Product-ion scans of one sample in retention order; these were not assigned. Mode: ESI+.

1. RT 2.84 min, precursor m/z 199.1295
# very strong [> 70 %]
199.1278
# medium [10–30 %]
169.1113
# weak [≤ 10 %]
183.1509; 146.9575; 125.0603; 156.9596; 176.9506; 181.1221

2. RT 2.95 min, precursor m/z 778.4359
# very strong [> 70 %]
778.4440
# medium [10–30 %]
237.1344
# weak [≤ 10 %]
761.4081; 541.2117; 309.1987; 690.3685; 433.9040; 480.2350; 776.3362; 456.1454; 750.4481; 341.2191; 115.0863; 468.2582; 702.7061; 137.0564; 177.0445; 121.0627; 261.0067; 353.0129; 590.1896; 200.9232

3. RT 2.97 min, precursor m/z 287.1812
# very strong [> 70 %]
287.1805
# medium [10–30 %]
233.1153; 134.9895
# weak [≤ 10 %]
129.0540; 230.0464; 183.1365; 285.1703; 263.0519; 254.1881; 272.2392; 133.0919; 232.2186; 255.0927

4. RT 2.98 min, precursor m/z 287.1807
# very strong [> 70 %]
143.0868
# strong [30–70 %]
247.0946; 158.9941; 194.0890; 285.1664; 131.0817
# medium [10–30 %]
178.1125; 159.0722; 269.1212

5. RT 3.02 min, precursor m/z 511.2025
# very strong [> 70 %]
494.1779
# strong [30–70 %]
495.1791
# medium [10–30 %]
191.0791
# weak [≤ 10 %]
185.1075; 117.0521; 432.1466; 301.0557; 177.0592; 444.2075; 99.0432; 434.1709; 346.0559; 307.1191; 158.9950; 187.0387; 428.7768; 373.1300; 228.1006; 245.0797; 496.2074; 147.0933; 311.1588

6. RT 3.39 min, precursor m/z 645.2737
# very strong [> 70 %]
645.2746
# medium [10–30 %]
483.2277
# weak [≤ 10 %]
521.0991; 285.1176; 362.1025; 207.0564; 332.1220; 325.1140; 249.1037; 378.0775; 117.0918; 642.7911; 147.0417; 503.1669; 538.9033; 590.1534; 636.3993; 345.1445; 375.0727; 397.1692; 135.0434; 326.0725

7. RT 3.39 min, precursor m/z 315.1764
# very strong [> 70 %]
315.1754
# medium [10–30 %]
285.0932; 239.0345; 149.0599; 252.1879; 313.1733; 121.0641
# weak [≤ 10 %]
163.0775; 245.0047; 145.0463; 237.0271; 313.1024; 165.1240; 227.1431; 247.9927

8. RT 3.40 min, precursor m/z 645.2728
# very strong [> 70 %]
645.2694
# medium [10–30 %]
333.1096; 215.1072; 224.0566; 564.1705; 385.1479; 483.2086; 587.3174; 345.1535; 261.1421; 281.1821; 343.1893; 281.1124; 462.1451; 480.2222; 494.1955; 309.1311; 572.0778; 131.0427; 161.0247; 312.1984; 342.0993

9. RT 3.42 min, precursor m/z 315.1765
# very strong [> 70 %]
315.1784
# medium [10–30 %]
313.1538
# weak [≤ 10 %]
81.0342; 270.1586; 307.0914; 171.1068; 297.1582; 133.0844; 173.0100; 226.0509; 218.0745; 234.9525; 234.1601; 147.0436; 150.0602; 202.1108; 272.1047; 189.0921; 313.1986; 216.1268; 255.0703; 222.1435

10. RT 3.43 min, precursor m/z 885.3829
# very strong [> 70 %]
885.3779
# strong [30–70 %]
330.1413; 157.0962; 207.0684
# medium [10–30 %]
258.1247; 146.0598; 557.2256; 491.2123; 605.2283; 573.1809; 261.1234; 701.2863; 395.1649; 215.1166; 228.1147; 419.1418; 187.1121; 213.1243; 396.1727; 173.0802; 185.0973; 197.0913

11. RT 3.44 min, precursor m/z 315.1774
# very strong [> 70 %]
315.1790
# medium [10–30 %]
313.1607; 149.0437
# weak [≤ 10 %]
271.1242; 184.1072; 313.1352; 166.9715; 297.1510; 245.1494; 123.0681; 283.1732; 305.1025

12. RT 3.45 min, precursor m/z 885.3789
# very strong [> 70 %]
885.3825
# medium [10–30 %]
330.1494; 868.3508; 312.1334; 479.1666; 177.0568; 157.0965; 161.0939; 261.1369; 217.1295; 706.2743; 283.1036; 262.1321
# weak [≤ 10 %]
239.1686; 869.5474; 133.0718; 268.1024; 365.0930; 376.0946; 498.3202; 591.1055; 779.4280

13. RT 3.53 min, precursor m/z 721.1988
# very strong [> 70 %]
207.0642
# strong [30–70 %]
175.0388
# medium [10–30 %]
147.0468; 413.1192
# weak [≤ 10 %]
245.0433; 208.0642; 215.1035; 216.1182; 317.0609; 316.0658; 328.0738; 233.1592; 713.2941; 132.0307; 250.0976; 657.6435; 718.4264; 157.0836; 217.0983; 299.1678; 484.1189; 525.2819

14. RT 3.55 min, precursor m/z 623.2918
# very strong [> 70 %]
281.1734
# medium [10–30 %]
299.1823; 282.1765; 207.1387
# weak [≤ 10 %]
289.2511; 300.1933; 161.0983; 129.0643; 325.2692; 163.0551; 287.2358; 161.1333; 290.1580; 148.1228; 147.1096; 307.2649; 160.1227; 332.1234; 127.0720; 495.1660; 105.0730; 621.3390

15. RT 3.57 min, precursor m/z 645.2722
# very strong [> 70 %]
645.2704
# medium [10–30 %]
483.2208
# weak [≤ 10 %]
216.0490; 331.1200; 150.0959; 379.2114; 527.1359; 459.1265; 340.6619; 630.7402; 643.3133; 110.0328; 267.1435; 354.6549; 484.2006; 578.7075; 591.5588; 341.1506; 398.1474; 449.1684; 485.2182; 594.1492

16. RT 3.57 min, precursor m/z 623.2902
# very strong [> 70 %]
281.1751
# medium [10–30 %]
282.1804; 299.1845; 307.2584; 147.1107; 323.2547; 300.1892
# weak [≤ 10 %]
117.0710; 531.8239; 299.3168; 207.1350; 287.9473; 189.1220; 219.1745; 425.2152; 198.9917; 287.2354; 288.0909; 332.0349; 187.0600; 245.0743; 85.0278

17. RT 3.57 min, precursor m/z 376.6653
# very strong [> 70 %]
376.6695; 354.6540
# medium [10–30 %]
355.1587; 265.1135; 297.1055; 340.6549; 315.8486; 226.9743; 293.1444; 123.0692; 202.1006; 314.1253; 321.1549; 195.1790; 299.1104; 149.0627; 291.7318; 326.1449
# weak [≤ 10 %]
167.0673; 105.0327; 358.1776; 272.0511

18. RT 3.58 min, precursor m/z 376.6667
# very strong [> 70 %]
376.6682
# medium [10–30 %]
340.6558; 354.6543; 341.1617
# weak [≤ 10 %]
355.1545; 369.1607; 131.0922; 288.1293; 316.1532; 291.1231; 347.1451; 323.1033; 346.1549; 171.0508; 311.6672; 136.0608; 333.1321; 274.1167; 353.6644; 189.0489; 360.1325; 247.0943

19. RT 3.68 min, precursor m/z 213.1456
# very strong [> 70 %]
213.1465
# medium [10–30 %]
143.9888; 195.1209; 167.9387
# weak [≤ 10 %]
102.9627; 186.1127

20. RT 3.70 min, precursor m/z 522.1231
# very strong [> 70 %]
274.0677
# strong [30–70 %]
522.1186; 275.0717
# medium [10–30 %]
213.0423; 314.1228; 375.1792; 157.0916; 276.0774; 201.1525; 231.0584; 430.1033; 433.0742; 393.1472; 433.9523; 436.2180; 196.9313; 197.1492; 512.2910; 501.8110; 504.1162; 207.0669; 271.1845

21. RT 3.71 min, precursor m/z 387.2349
# very strong [> 70 %]
387.2342
# weak [≤ 10 %]
341.0895; 269.1224; 176.9304; 219.0215; 310.9560; 125.0588; 293.1050; 332.2097; 243.0071; 316.0489; 145.1021; 255.1604; 123.1137; 231.8674; 274.1687; 372.2148; 371.2159; 385.2194; 171.0981; 251.1832; 276.9985

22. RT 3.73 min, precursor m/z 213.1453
# very strong [> 70 %]
213.1444
# medium [10–30 %]
162.0061; 195.1176; 188.9529
# weak [≤ 10 %]
174.0541; 97.0016; 149.9414; 144.0003; 172.9509

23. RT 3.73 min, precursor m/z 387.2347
# very strong [> 70 %]
387.2349
# weak [≤ 10 %]
385.2151; 269.1344; 190.9557; 288.1216; 275.2079; 367.0838; 307.0878; 121.0954; 193.0653; 177.0567; 197.1559; 293.0513; 260.0412; 207.0663; 385.2850; 232.8748; 110.1107; 249.0815; 334.1500; 299.0684; 341.0437

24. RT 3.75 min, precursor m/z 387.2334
# very strong [> 70 %]
387.2356
# weak [≤ 10 %]
231.0153; 385.2484; 359.1133; 149.0576; 271.1332; 307.9453; 369.1154; 385.2186; 197.1463; 168.9255; 117.0916; 269.1349; 169.0180; 186.1229; 264.0770; 146.0575; 227.1226; 351.1003; 129.0881; 288.0434; 95.0874

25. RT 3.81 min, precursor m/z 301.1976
# very strong [> 70 %]
301.1989
# medium [10–30 %]
250.9347; 299.2231
# weak [≤ 10 %]
202.1013; 239.0668; 256.0349; 178.0514; 189.0755; 113.0632; 242.0518; 255.1639; 168.0886; 183.0440; 214.9991; 182.0796; 256.9542; 172.9497; 228.1454

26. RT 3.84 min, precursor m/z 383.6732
# very strong [> 70 %]
383.6741
# medium [10–30 %]
374.6713
# weak [≤ 10 %]
304.1338; 202.7797; 211.0623; 360.6714; 204.0981; 355.1057; 341.1670; 370.6643; 213.1529; 204.0119; 235.9911; 261.1960; 194.0522; 202.1053; 369.6797; 381.2504; 349.0763; 181.1600; 266.0755; 128.0654

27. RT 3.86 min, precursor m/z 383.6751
# very strong [> 70 %]
383.6765
# medium [10–30 %]
374.6696
# weak [≤ 10 %]
313.1408; 375.1732; 368.6584; 359.6700; 360.6729; 370.1776; 365.6644; 341.6915; 218.0963; 369.6806; 221.0923; 234.1477; 175.0786; 311.1525; 369.1338; 239.0922; 286.6939; 175.0955; 217.0886; 283.1626

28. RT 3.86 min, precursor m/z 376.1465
# very strong [> 70 %]
130.0648; 288.1048; 184.9949; 268.1364; 373.1500; 106.0631; 243.1401; 225.0665; 309.1116
# strong [30–70 %]
237.1246; 135.0876; 153.0791; 289.0585; 97.0214; 283.1614; 284.1787; 350.1705; 123.0779; 286.0587; 286.0909; 170.0570; 242.0952

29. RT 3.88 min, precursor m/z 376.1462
# very strong [> 70 %]
376.1466
# medium [10–30 %]
130.0662
# weak [≤ 10 %]
362.1377; 348.3839; 312.1218; 367.1399; 158.1068; 303.1227; 223.0791; 131.0651; 151.1019; 203.7630; 238.0790; 327.1277; 86.0300; 165.0326; 240.0316; 304.0564; 170.0553; 227.1085; 286.1220; 348.2575

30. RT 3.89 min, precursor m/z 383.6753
# very strong [> 70 %]
383.6752
# medium [10–30 %]
374.6691
# weak [≤ 10 %]
368.6699; 370.1818; 313.1388; 340.3340; 366.0687; 369.6949; 298.1393; 137.0695; 86.0943; 354.6718; 374.8161; 312.1494; 159.1137; 211.0952; 215.0510; 222.1157; 306.1444; 380.8279; 130.0630; 165.0808

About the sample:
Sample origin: Citrus sinensis
Instrument: maXis 4G
Material: leaf
Extract: ethanol (100%)
Study: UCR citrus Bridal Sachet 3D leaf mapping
